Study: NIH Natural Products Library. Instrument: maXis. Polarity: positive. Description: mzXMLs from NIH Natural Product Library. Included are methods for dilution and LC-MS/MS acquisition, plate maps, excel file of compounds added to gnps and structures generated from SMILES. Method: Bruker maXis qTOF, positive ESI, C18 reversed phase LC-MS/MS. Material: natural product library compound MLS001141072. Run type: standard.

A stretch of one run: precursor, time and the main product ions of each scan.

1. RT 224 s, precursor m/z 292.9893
98.9119 26
98.9727 22
110.9753 21
116.9861 28
117.0722 35
120.0368 21
121.0639 23
136.0492 22
137.0603 17
138.0548 17
148.1919 17
149.0589 23
151.0696 17
158.9942 27
162.9385 17
163.0637 25
164.0684 25
171.8553 27
177.0021 18
178.0860 100
179.0815 23
199.9972 21
205.0132 29
207.1131 25
252.1139 18
268.1371 23
274.1044 15
283.1306 16

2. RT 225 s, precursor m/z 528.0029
178.0836 18
179.0868 13
200.0688 34
201.0016 11
202.2440 11
218.8025 11
219.0146 13
235.0870 11
236.0156 12
236.9338 11
274.1071 10
275.1076 13
276.0553 15
284.9788 15
296.0876 100
297.0906 23
313.0658 10
339.1033 13
344.1473 37
350.0612 12
367.1276 14
386.1675 12
393.0543 12
398.1015 12
435.0137 11
474.1005 17
494.7794 11
525.2557 11

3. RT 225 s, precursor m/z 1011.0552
133.9787 13
178.0874 29
179.0827 14
191.2016 15
274.1057 30
276.1247 13
303.0611 16
329.9988 13
338.0962 12
344.1501 100
345.1478 14
346.1436 12
506.1990 32
507.1233 13
507.2020 35
508.2121 12
521.1219 12
528.1844 15
529.9324 12
587.7817 14
647.0768 12
660.1846 16
699.7753 12
774.0642 13
791.8855 12
804.5376 15
830.0508 16
873.0676 12

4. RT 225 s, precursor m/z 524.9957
110.9735 26
175.0374 18
178.0876 36
179.0868 21
185.0405 20
200.0688 21
201.0767 26
272.0914 20
274.0905 19
274.1285 27
276.0453 22
296.0885 100
297.0866 18
300.8580 19
306.0622 19
312.8616 17
330.0631 20
334.8542 18
344.1579 20
349.0937 26
366.1455 19
373.2492 22
398.0935 21
448.3315 18
474.0950 16
492.1355 16
517.1585 16
523.3143 22

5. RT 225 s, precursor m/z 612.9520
139.9814 46
197.1029 35
199.0245 26
200.0651 37
244.9413 34
249.0452 30
285.1334 41
296.0931 51
297.0828 29
310.8722 41
312.9390 31
343.1433 33
360.1010 47
366.1465 27
372.0850 47
376.1155 40
386.9384 31
387.0637 33
389.0633 33
416.8507 36
442.7567 26
446.4876 34
450.7791 43
463.8156 33
469.0253 28
528.1832 100
529.1939 64
611.3185 27

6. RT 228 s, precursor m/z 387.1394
132.9970 29
172.9347 33
174.8954 34
178.1158 34
200.9329 23
205.1287 79
205.9948 37
206.1345 100
223.1430 31
226.8839 30
252.0161 18
282.8830 24
285.8129 13
286.2573 14
289.8955 23
331.1064 18
385.2923 31

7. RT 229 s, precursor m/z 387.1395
107.9705 4
119.8626 4
120.9896 5
155.9922 6
164.9775 7
173.0657 10
176.9970 4
178.1202 34
178.1667 6
195.0687 7
196.1293 9
202.8959 8
204.1338 4
205.0790 7
205.1313 100
206.1284 23
206.1493 9
207.1306 3
208.0511 5
208.0741 5
211.0215 5
228.1270 9
323.2084 8
326.9980 8
327.0808 7

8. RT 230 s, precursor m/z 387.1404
122.8397 6
127.8870 4
147.1470 6
147.9860 5
166.2168 4
178.0787 3
178.1197 29
179.1299 6
189.0363 1
196.1317 4
197.9645 3
198.0289 2
205.1308 100
205.9289 2
206.1313 20
207.1359 7
207.1760 4
207.7867 3
215.0445 3
223.1487 5
228.8395 4
238.7263 2
250.9396 6
257.1222 5
275.1334 4
307.1355 8
319.1842 4
340.2257 6

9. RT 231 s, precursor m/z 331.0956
154.9892 89
168.1960 26
188.1507 65
188.1807 11
192.8674 85
199.8986 76
200.0000 85
201.9129 89
211.0616 74
226.9676 72
229.0774 93
311.0581 100

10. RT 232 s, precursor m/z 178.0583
101.9475 100
101.9817 8
140.9415 60
146.0843 57
161.9365 16

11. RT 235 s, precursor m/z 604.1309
126.9432 100
253.0055 70
258.9570 40
270.9399 57
315.1077 83
319.8206 87
330.1068 59
401.9782 28
410.8335 66
423.1971 57
443.1540 83
502.7441 28
558.2819 59

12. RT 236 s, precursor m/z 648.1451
102.0680 88
133.0793 50
194.7750 10
207.0670 100
240.9469 10
265.8728 56
298.0060 16
339.2166 78
346.0210 58
371.1982 10
376.8682 98
391.1582 60
394.2109 24
406.8374 82
419.1982 62
440.8986 78
467.2075 48
472.7607 90
484.7933 66
489.0711 68
502.7755 66
516.9905 70
523.6415 78
612.3180 68
637.1456 66

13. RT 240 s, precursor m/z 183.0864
97.9639 34
97.9914 100
98.0939 34
98.9929 30
100.0492 14
100.9511 16
101.9471 35
105.9716 46
116.0021 29
118.9727 29
168.0771 28

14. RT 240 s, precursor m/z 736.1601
177.1104 78
185.1242 90
197.0916 71
238.2036 73
249.1423 100
304.1810 18
332.8501 47
354.8624 53
370.8763 98
411.8993 100
412.8491 65
428.9035 75
430.8596 43
434.0590 86
475.1786 65
483.9042 86
495.8199 61
505.7074 10
546.7547 61
560.7962 51
582.0337 53
584.8124 53
591.2121 61
617.8069 49
620.1144 55
685.5322 73
708.8969 63

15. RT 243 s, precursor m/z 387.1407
95.0856 30
125.8714 32
131.0141 29
135.9765 27
137.0066 29
157.0251 32
177.0297 4
178.1236 28
179.1212 24
189.0909 32
192.9060 27
205.1307 100
219.0615 38
246.9200 24
271.1596 28
277.0679 22
282.8792 23
310.8719 22
313.8866 29
350.2471 16

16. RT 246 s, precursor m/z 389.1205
107.0394 22
140.0706 30
150.0265 23
156.1557 23
171.1017 26
178.0624 7
200.9831 33
205.1257 100
206.1238 9
231.1694 30
231.7538 10
249.0290 20
258.1056 22
277.0841 27
286.0914 30
295.0274 17
313.1602 29
347.0621 36
387.1647 30
387.2039 10
387.2391 23

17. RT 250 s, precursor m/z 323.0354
95.0836 49
96.0955 6
107.0498 21
121.0265 23
123.0461 25
124.0049 22
124.0493 17
126.9500 25
139.0386 18
140.9673 25
149.0240 20
165.0615 28
167.0323 100
189.0580 29
190.0473 16
193.0443 21
195.0210 45
198.0652 22
205.0500 28
213.0904 25
215.0619 20
223.0802 17
251.0419 3

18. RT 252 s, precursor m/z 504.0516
107.0211 19
140.0685 18
184.0589 27
186.1385 19
213.0731 22
221.0487 19
239.0551 100
240.0474 24
251.0538 25
259.1111 20
261.1077 20
299.1171 27
299.1997 25
300.9857 21
323.1120 41
324.1171 19
324.2284 23
344.1505 19
345.1333 22
357.8610 25
361.1139 20
404.1245 19
413.9988 27
420.1669 24
420.2058 20
425.1816 24
445.0420 23
488.2004 24

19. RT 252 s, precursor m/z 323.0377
116.9688 44
121.0270 50
123.0450 31
124.0449 23
134.9411 38
143.8556 31
149.0314 16
163.0680 14
164.9619 21
167.0317 100
168.0411 47
177.0576 51
179.0841 48
181.0498 41
191.1410 25
194.0578 39
195.0294 27
221.1197 38
249.1896 39
258.8997 31
262.0895 5

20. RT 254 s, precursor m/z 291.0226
98.9752 58
103.0558 35
121.0244 20
121.0595 31
130.0705 34
133.0451 22
137.0580 40
140.1039 33
150.0634 35
151.0367 29
158.0670 27
160.1306 31
161.0588 34
167.0236 20
175.0348 34
187.0549 27
188.0798 23
188.8503 42
190.0639 27
191.0585 37
203.8663 27
204.0795 20
205.0502 41
218.8998 18
245.1098 100
270.2201 37
289.2856 22

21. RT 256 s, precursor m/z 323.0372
95.0904 20
111.0431 18
113.1011 16
121.0291 28
121.0641 15
122.0383 15
123.0456 15
125.0581 12
131.8633 13
137.0979 17
149.0272 13
161.0565 13
163.1243 15
165.0518 35
167.0315 100
168.0378 36
181.0487 12
193.0486 14
195.0336 15
199.0810 32
206.1636 19
211.0794 20
231.0614 13
232.8498 14
236.0222 13
247.0301 14
308.0927 17
317.0018 12

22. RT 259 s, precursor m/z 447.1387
107.9619 100
109.1003 47
127.0128 63
129.0306 44
133.0885 64
166.1192 54
176.8615 75
193.0497 83
245.1306 63
249.1643 54
270.0267 46
282.8824 47
287.1093 37
291.0890 69
295.8419 51
297.9854 51
299.8126 41
302.9638 80
320.9465 80
331.2108 53
366.1385 54
377.0305 69
397.6802 76
400.1847 56
401.1648 58
405.2212 69

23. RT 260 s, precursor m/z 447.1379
101.0852 44
132.8752 33
165.0334 59
190.9319 30
193.0471 100
201.9270 64
226.0809 70
249.9065 54
252.1423 54
266.1717 61
268.0584 35
269.0499 48
303.0923 20
304.9767 73
332.9448 59
341.2471 45
344.8560 49
371.8584 44
374.0186 25
384.9364 84
389.9235 74
390.0768 39
404.3841 48
427.3472 33
440.6776 67
445.2687 41
445.3149 62

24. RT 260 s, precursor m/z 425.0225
107.0437 8
109.0235 5
112.8407 7
119.0075 7
121.0315 7
122.0381 6
135.0443 6
136.0207 5
144.1517 5
149.0227 11
149.0435 6
150.0291 12
151.0353 5
162.0301 6
163.0377 25
165.0513 8
178.0256 6
179.0228 6
190.0474 6
192.8038 7
193.0473 100
194.0541 6
194.9802 6
295.1784 8
305.0567 6
315.0798 5
326.1342 7
351.1531 6

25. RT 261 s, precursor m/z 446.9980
142.9477 40
150.0319 64
151.0795 49
157.0603 44
159.0596 62
163.0322 58
184.9811 40
193.0496 100
194.0498 56
196.0957 41
198.0908 51
227.1569 56
233.0410 49
235.1025 51
242.9955 58
253.1011 41
256.9662 40
262.0770 44
264.9752 47
268.1304 42
278.1230 41
284.0458 46
296.1343 71
297.9620 39
321.2040 42
322.8612 53
423.7921 39
445.3449 54

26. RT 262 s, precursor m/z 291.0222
95.0857 26
111.0452 27
118.0845 23
121.0283 100
123.0452 35
123.8301 25
135.0431 35
141.0668 25
143.9942 24
149.0607 22
151.0306 34
153.0509 31
157.0728 30
163.0425 47
166.0016 27
167.0342 83
168.0406 24
175.0797 27
176.0476 40
177.0472 40
178.0205 24
185.0623 24
189.0516 24
193.0510 24
204.0683 22
207.9771 22
231.1066 25
245.1441 27

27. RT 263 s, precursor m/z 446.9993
103.9976 17
109.0236 19
128.0200 21
133.0269 22
152.0793 23
164.0440 27
175.9763 19
176.0476 18
179.9991 17
193.0508 100
194.0477 32
200.0537 33
217.0471 25
229.0356 24
230.0186 19
256.0513 20
262.0738 22
279.1130 18
282.0735 23
296.1315 40
303.1273 24
310.0519 20
329.1068 17
331.2151 27
337.1969 19
425.1084 21
436.1566 27
445.2777 18

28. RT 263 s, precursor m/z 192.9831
105.0288 15
106.0680 13
107.0083 46
107.0459 26
108.0842 18
109.0298 17
119.0142 27
121.0272 100
122.0338 36
122.0734 10
123.0098 15
125.0224 18
135.0058 46
135.0454 29
137.0204 27
142.0709 26
145.0854 23
148.0467 21
149.0218 51
150.0221 49
150.0392 23
163.0435 38
177.0181 23

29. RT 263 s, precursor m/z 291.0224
103.0539 15
121.0280 39
121.0652 21
122.0339 16
123.0445 40
131.0509 17
137.0165 15
143.0453 23
147.0432 22
149.0226 18
149.0616 38
151.0397 22
152.0621 26
160.0461 17
161.0581 87
163.0391 17
165.0158 17
167.0333 100
176.0403 22
177.0542 34
185.0590 23
185.1409 15
189.0505 34
190.0636 22
192.0311 16
193.0481 52
205.0445 36
245.1290 17

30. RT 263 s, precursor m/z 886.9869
107.9663 15
205.9577 15
251.1355 12
314.9672 16
362.0984 14
365.1841 18
365.8805 17
375.1400 12
388.8204 15
389.9398 15
417.8799 14
447.1467 30
448.1286 26
448.1448 18
448.1581 24
463.1224 100
464.1330 34
465.1301 12
469.0345 12
568.8245 13
584.0295 18
600.0881 15
645.1804 15
675.2543 16
695.0823 17
710.1655 14
831.0154 16
843.9693 12

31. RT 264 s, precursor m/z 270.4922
107.0191 39
107.0439 35
109.0298 38
121.0246 58
121.9922 70
122.9524 40
135.0061 28
135.0444 35
136.0093 31
140.0066 30
149.0190 44
150.0368 51
156.0145 32
158.0196 35
161.0337 35
163.0453 28
165.0746 42
167.0855 32
174.0280 35
175.0771 35
178.0152 33
189.0612 39
192.0363 36
193.0484 100
203.0744 30
209.9933 31
234.8707 31
268.2054 40

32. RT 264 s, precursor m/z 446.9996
105.0373 20
107.0437 16
137.0240 19
147.8432 16
163.0353 41
164.0533 18
185.0134 19
193.0498 100
194.0571 18
195.0569 25
198.0150 18
214.0009 17
223.0329 17
248.0004 19
248.0349 16
256.0574 17
266.9972 19
268.0597 24
278.1148 16
296.1263 37
297.1367 29
308.0921 17
318.0901 18
359.1688 29
372.0544 19
436.0231 19
443.1589 16
445.2760 23

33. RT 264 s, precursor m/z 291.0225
95.0834 21
116.0622 19
121.0275 37
123.0418 49
124.0484 27
131.0494 20
135.0406 40
140.0011 28
141.0738 17
147.0410 24
149.0211 18
149.0586 21
161.0594 29
163.0324 22
163.0771 26
167.0327 100
168.0394 24
175.0387 22
177.0546 35
178.0619 29
187.0385 18
189.0560 59
190.0566 41
193.0464 78
194.0507 21
205.0461 25
215.0737 19
229.0625 17

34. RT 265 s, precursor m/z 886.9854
133.9719 7
255.1124 8
296.1060 9
303.9697 7
339.0484 6
343.1175 7
346.3992 6
384.1677 8
417.9406 9
447.1516 22
448.1488 12
449.1503 7
455.6520 7
461.1234 7
463.1244 100
464.1237 21
465.1169 14
466.0988 11
480.7139 6
486.1227 8
592.9660 7
594.9693 10
706.0178 7
712.9999 8
727.2551 7
744.7549 7
748.3441 7
755.8712 9

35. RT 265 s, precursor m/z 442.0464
108.0096 5
122.0354 10
130.0615 4
134.0940 4
135.0082 5
135.0438 7
137.0184 4
149.0229 8
150.0220 13
150.0537 4
155.0710 4
156.0367 5
163.0380 17
164.0459 5
173.0498 5
179.0255 4
191.1135 4
193.0484 100
194.0516 33
242.0065 4
244.0326 5
250.9523 5
266.7566 5
280.0112 5
319.0990 6
327.0155 4
335.0400 5
340.9899 5

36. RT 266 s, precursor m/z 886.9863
132.9921 10
202.1872 9
241.9288 10
313.1077 8
322.1600 8
359.9156 9
425.1443 7
431.1943 8
441.3167 8
447.1483 34
447.4844 9
463.1237 100
463.7637 9
464.1374 29
465.1219 15
466.1380 11
467.1000 8
467.9608 8
469.1297 8
480.4559 8
481.3332 8
519.8909 7
549.0282 9
555.9990 12
649.1030 8
660.0459 9
758.9980 10
769.1982 9

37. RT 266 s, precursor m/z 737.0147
136.0740 8
202.0259 8
221.9816 6
268.7331 9
272.0813 5
274.9681 6
298.2844 10
315.2138 7
336.1262 6
343.0803 9
382.1491 5
399.0627 7
418.4366 8
431.0455 5
436.1223 8
443.9087 8
446.3568 9
447.0930 7
447.1531 100
448.1532 25
449.1608 8
495.6781 11
518.9565 7
526.1039 6
583.0089 8
589.1716 6
628.9032 6
675.0615 6

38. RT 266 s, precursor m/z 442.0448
97.0265 4
102.1022 6
107.0560 4
121.0263 4
121.9479 4
123.0316 4
135.0438 9
137.0299 6
147.0503 4
149.0191 9
150.0305 7
163.0362 15
164.0402 4
165.0154 4
165.0512 4
173.8438 5
179.0253 5
192.7816 5
193.0474 100
193.0818 5
194.0525 13
204.9730 4
251.9525 4
260.0922 4
288.0544 4
296.1315 8
322.1528 4
404.1002 4

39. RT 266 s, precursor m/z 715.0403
131.0551 5
147.9544 6
163.0374 5
193.0475 100
194.0508 21
195.0543 5
207.9989 5
245.8078 5
291.1264 6
291.1603 5
313.0831 5
371.1101 6
393.0737 7
397.1446 6
426.0312 5
444.1393 5
447.1559 13
447.1612 13
478.9955 4
480.0241 5
494.0664 6
504.7948 6
527.9042 5
535.8312 5
553.1586 5
555.0982 5
562.1167 7
594.2067 5

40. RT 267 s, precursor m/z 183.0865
112.9929 37
113.1538 14
116.0622 41
116.9688 47
156.9653 43
169.0705 100
171.0812 30

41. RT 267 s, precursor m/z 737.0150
158.9640 8
175.1480 12
177.1079 8
189.8745 8
193.0499 15
195.1323 9
204.7709 9
243.9451 10
261.1077 8
262.2345 8
304.9072 8
313.1185 9
322.0709 8
405.8989 9
419.0804 9
447.1535 100
448.1542 38
450.7410 8
453.6656 21
464.8576 8
484.9910 9
526.4924 9
564.7722 8
577.9742 8
625.0712 9
665.6677 8
700.0384 8
702.8796 8

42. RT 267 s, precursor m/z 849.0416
137.0533 8
148.0199 8
151.0304 8
193.0492 100
194.0422 25
254.9756 12
277.9201 11
296.1401 8
308.9065 13
329.1135 10
339.8293 9
343.1063 9
380.0668 8
386.7974 8
403.0648 10
408.8837 9
447.1477 40
447.1875 9
448.1444 10
460.9523 10
495.0849 8
542.4773 13
552.8079 8
561.5840 13
630.8718 8
808.0018 21
833.0063 11
833.9832 9

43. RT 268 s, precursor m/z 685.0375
199.8311 14
261.1109 17
270.9959 18
288.1559 29
296.1401 16
307.7113 23
321.1072 22
334.0533 18
339.7996 22
353.0503 18
384.2494 27
407.0746 16
410.0718 16
432.6920 14
446.2604 16
447.1482 100
447.6743 25
448.1443 24
469.1329 21
472.5188 22
486.1269 14
526.0496 19
532.9468 20
533.2042 22
540.5783 14
627.8260 17
635.1583 15
657.1350 19

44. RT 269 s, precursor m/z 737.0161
148.8711 5
258.0327 5
275.7810 5
296.1266 5
308.0538 5
335.0854 8
336.0896 7
341.7365 5
342.9923 6
376.0964 6
387.1344 5
424.1877 4
428.8712 5
435.0845 4
444.1316 5
446.6603 4
446.8622 4
447.1508 100
448.1530 21
449.1487 10
481.1200 7
481.1505 4
531.1384 5
545.8763 5
561.9241 4
597.1172 4
610.0261 4
735.2794 6

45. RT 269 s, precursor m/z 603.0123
130.1160 9
160.1206 11
181.1543 11
193.0567 11
205.1301 9
220.0527 9
227.1267 9
231.1155 9
304.0357 10
313.1076 100
314.1066 10
315.1083 10
316.9269 13
358.2868 12
365.1002 8
375.1783 10
422.1217 10
423.1773 8
424.1978 14
437.0629 11
447.1694 10
455.1212 11
460.1496 9
463.1731 9
464.1331 8
477.1815 12
491.1075 8
498.1328 10

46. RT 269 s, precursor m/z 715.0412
117.0421 3
127.0826 4
138.1741 3
149.9270 3
151.0354 4
161.1346 2
172.0720 2
191.9785 3
193.0030 4
193.0477 100
194.0530 7
195.0589 5
205.0474 3
219.0589 3
330.3100 3
343.4126 3
386.6568 3
401.0657 3
421.6843 4
423.1866 62
424.1907 25
425.1907 3
426.1962 3
431.1743 3
447.1504 6
502.1428 3
506.1379 3
538.1935 3

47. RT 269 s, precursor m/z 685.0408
129.1009 10
193.0500 8
215.1351 8
261.1116 25
262.1026 12
266.1686 8
287.0592 7
299.0760 9
300.0815 10
316.0771 8
321.0825 7
342.0567 9
356.1802 8
401.2095 8
403.1622 18
404.1088 10
423.1888 9
431.0255 11
437.1086 8
445.7143 9
446.6939 8
447.1504 100
448.1505 19
449.1575 8
450.1584 9
475.1974 8
501.0462 8
527.1050 7

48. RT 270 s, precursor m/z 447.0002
109.0329 11
135.0105 12
135.0435 13
141.1021 12
146.0986 14
163.0396 24
193.0482 100
194.0493 15
255.1108 15
267.0491 11
281.0779 11
286.0650 14
288.0647 13
289.1061 13
290.0686 14
296.1278 34
297.1399 17
316.0893 17
329.0810 12
333.1082 12
334.3880 12
353.0521 12
369.0925 13
373.1164 14
393.3778 11
404.0985 14
423.1361 12
432.1250 16

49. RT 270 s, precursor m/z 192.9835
103.0558 10
105.0301 11
107.0121 32
107.0479 11
108.0241 24
109.0287 49
117.0312 11
119.0127 33
120.0119 12
121.0273 100
121.0922 11
122.0357 45
122.0688 10
123.0037 17
130.9322 10
132.0193 16
133.0289 11
135.0076 47
135.0465 12
136.0106 14
137.0272 15
137.0533 14
149.0221 69
150.0295 64
163.0082 14
163.0374 28
166.0219 14
178.0255 14

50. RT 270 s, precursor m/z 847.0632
163.0370 1
193.0486 25
194.0519 2
296.1296 1
423.1870 2
447.1521 100
448.1546 24
449.1526 4

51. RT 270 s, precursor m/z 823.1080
112.0738 7
124.0773 2
127.0860 11
128.0890 2
141.1002 5
163.0354 2
169.0954 6
170.1041 3
193.0486 27
206.0774 2
217.1192 3
245.1143 8
273.1111 6
274.1137 2
300.1176 3
345.1399 4
356.1841 14
357.1963 2
384.1762 12
385.1834 2
401.2051 67
402.2091 22
403.2069 2
420.1835 4
423.1880 100
424.1900 20
425.1984 2
447.1519 3
